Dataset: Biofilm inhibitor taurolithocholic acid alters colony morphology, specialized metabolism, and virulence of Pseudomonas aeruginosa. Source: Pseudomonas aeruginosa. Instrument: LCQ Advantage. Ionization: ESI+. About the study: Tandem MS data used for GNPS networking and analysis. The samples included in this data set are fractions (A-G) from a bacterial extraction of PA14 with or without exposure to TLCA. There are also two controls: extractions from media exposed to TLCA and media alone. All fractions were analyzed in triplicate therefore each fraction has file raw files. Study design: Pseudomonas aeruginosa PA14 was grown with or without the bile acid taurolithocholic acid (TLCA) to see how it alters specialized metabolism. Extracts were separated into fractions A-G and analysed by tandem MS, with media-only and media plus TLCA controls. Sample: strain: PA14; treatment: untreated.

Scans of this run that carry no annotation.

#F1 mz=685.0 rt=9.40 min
strong (>30%): 428.9 358.6
medium (5-30%): 357.7 429.8 359.6 444.9 340.6 372.6 435.9 354.7 326.2 238.5
weak (<5%): 285.0 324.9 446.6 488.8 426.9 610.1 587.3 584.5

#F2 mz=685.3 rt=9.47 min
strong (>30%): 358.6 429.8 359.5 428.8 284.6
medium (5-30%): 326.3 285.8 342.0 298.5 224.9 357.9 340.7 299.6 354.9 226.6 373.7 325.0 445.5 355.9 488.8 668.1 542.2

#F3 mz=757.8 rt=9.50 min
strong (>30%): 298.7 428.8 344.4 358.6 502.7 354.9 314.2 414.5 740.7
medium (5-30%): 661.5 238.1 357.6 324.9 282.5 249.2 297.5 588.2 415.1 312.6 742.1 265.0 266.7

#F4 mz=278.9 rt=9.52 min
strong (>30%): 204.7 264.3 236.9
medium (5-30%): 250.2 263.6 279.2 184.0 148.9 232.5 180.8
weak (<5%): 231.7 260.6 246.8 242.5

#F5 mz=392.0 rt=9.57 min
strong (>30%): 149.0 278.7 166.7
medium (5-30%): 260.5
weak (<5%): 112.2 150.0 279.7 163.0

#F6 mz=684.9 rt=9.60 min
strong (>30%): 428.9 358.5
medium (5-30%): 429.8 354.8 284.7 428.2 359.5 343.3 371.9 285.6 341.9 357.1 269.0 636.0 372.7 238.3
weak (<5%): 340.6 225.8 460.8 627.5 325.2 445.7

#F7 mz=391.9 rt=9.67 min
strong (>30%): 149.0 278.7 166.8
medium (5-30%): 260.5
weak (<5%): 149.9 279.8 166.1 167.6 112.6

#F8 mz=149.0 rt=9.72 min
strong (>30%): 116.6 134.6
medium (5-30%): 104.5
weak (<5%): 93.1 120.9 84.7

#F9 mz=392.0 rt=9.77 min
strong (>30%): 149.0 278.7 166.8
medium (5-30%): 260.3
weak (<5%): 112.7 150.3 279.7 278.1 167.7

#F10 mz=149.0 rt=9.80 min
strong (>30%): 116.6 134.6
medium (5-30%): 104.8 131.7 85.0 83.9 129.9 40.2
weak (<5%): 130.8 132.9 116.0

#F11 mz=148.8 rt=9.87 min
strong (>30%): 116.7 134.5
medium (5-30%): 104.7 138.8 130.7

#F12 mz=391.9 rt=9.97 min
strong (>30%): 149.0 278.7 166.8
medium (5-30%): 260.6 149.9 260.0
weak (<5%): 279.8

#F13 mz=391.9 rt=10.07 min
strong (>30%): 149.0 278.7 166.8
medium (5-30%): 260.4 112.6
weak (<5%): 150.0 279.9 257.7

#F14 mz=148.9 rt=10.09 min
strong (>30%): 116.6 134.5
medium (5-30%): 73.0 101.7 120.9 78.7
weak (<5%): 104.3 84.5 119.7

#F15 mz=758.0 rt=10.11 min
strong (>30%): 298.5 428.8 358.4 282.7 297.8
medium (5-30%): 281.0 415.0 266.7 344.6 284.7 605.6 325.2 502.9 281.6 588.5 368.4
weak (<5%): 311.6 401.2 269.0 739.7 312.5 296.8

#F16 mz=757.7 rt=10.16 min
strong (>30%): 298.6 502.7 358.5 267.0
medium (5-30%): 298.0 282.5 281.0 414.8 428.7 297.1 372.8 344.6 446.2
weak (<5%): 227.0 368.7 312.6 740.0 460.2

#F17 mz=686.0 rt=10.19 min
strong (>30%): 429.9 428.8 359.5 358.7 430.8
medium (5-30%): 360.6 358.1 341.0 354.7 461.4 355.8 356.6 284.6 326.2 268.8 372.8 342.1 286.4 314.2 444.7
weak (<5%): 434.6 298.5

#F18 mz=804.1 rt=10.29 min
strong (>30%): 413.0 781.5
medium (5-30%): 746.1 694.6 741.2 338.8

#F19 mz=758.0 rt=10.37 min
strong (>30%): 298.5 502.9 358.4
medium (5-30%): 428.8 282.7 267.0 280.9 284.8 344.3 312.6 325.1 340.8 265.8
weak (<5%): 296.7 344.9 342.2 411.0 440.1 432.7

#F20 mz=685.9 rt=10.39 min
strong (>30%): 358.5 429.8 428.9 359.5
medium (5-30%): 360.4 430.9 284.7 343.1 354.9 373.7 374.8 342.0 326.1 356.0 372.0 340.5 447.5 282.6
weak (<5%): 268.8 344.3 299.5 272.2

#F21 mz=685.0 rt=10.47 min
strong (>30%): 428.8 358.5 429.8
medium (5-30%): 359.6 354.8 372.5 325.2 357.7
weak (<5%): 284.7 269.0 206.6 460.2 238.2 295.8 294.7 445.0 298.6

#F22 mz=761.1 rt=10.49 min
strong (>30%): 298.7 300.5 360.4 358.7 299.7 267.9 503.8 504.8
medium (5-30%): 502.6 720.7 280.9 282.8 416.8 298.0 656.7 357.0 342.4 430.0 267.0 431.5 359.5 282.1

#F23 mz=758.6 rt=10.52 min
strong (>30%): 298.5 358.5 502.7 428.9
medium (5-30%): 414.7 280.9 342.3 344.5 266.8 282.3
weak (<5%): 299.5 325.1 504.0 354.9 238.7 723.6 284.5 432.3 728.4 295.1 422.2 445.2

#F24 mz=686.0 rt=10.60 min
strong (>30%): 429.8 428.9 359.5 358.6 430.8
medium (5-30%): 355.7 360.5 354.8 386.5 428.2 357.1 298.4 340.8 370.4 269.0 295.0 342.2 343.5 239.1 284.7
weak (<5%): 374.3 563.7

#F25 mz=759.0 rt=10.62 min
strong (>30%): 298.5 502.7
medium (5-30%): 358.6 299.5 428.7 503.9 280.9 266.8 282.2 414.5 344.7 296.3 359.6 354.9 357.7 415.1 238.8 342.6 284.6
weak (<5%): 501.8 324.9 588.1

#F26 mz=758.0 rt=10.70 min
strong (>30%): 298.5 358.5
medium (5-30%): 428.8 502.8 344.6 280.9 282.8 312.6 588.0 354.8 266.7 294.8 297.9 265.0 341.9 518.7
weak (<5%): 282.0 325.3 357.2 414.7 340.9

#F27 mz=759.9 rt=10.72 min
strong (>30%): 298.5 299.5 358.4 503.6 504.8
medium (5-30%): 429.9 429.0 415.9 282.2 502.7 300.6 282.9 297.3 359.4 283.8 266.8 344.4 604.3 267.7 326.0 354.8 647.9

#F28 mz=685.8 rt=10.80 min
strong (>30%): 429.8 358.5 428.8 359.5
medium (5-30%): 430.8 354.7 356.0 360.5 342.9 326.0 284.7 340.9 267.3 269.9 563.5 298.6 345.1 651.3 539.2
weak (<5%): 372.0 285.6 224.7

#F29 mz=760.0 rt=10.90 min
strong (>30%): 298.6 298.0
medium (5-30%): 300.5 299.5 358.5 503.8 504.7 429.8 428.8 281.2 502.9 430.8 359.6 282.1 282.9 414.6 374.6 266.9 325.0 342.9 284.7 250.0

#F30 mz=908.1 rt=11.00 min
strong (>30%): 428.8 358.4 429.8 354.8 355.9
medium (5-30%): 298.4 282.6 297.6 284.7 373.4 359.7 356.9 638.9 430.7 343.0 326.1 676.8 340.5 372.3 324.8 360.6 342.1
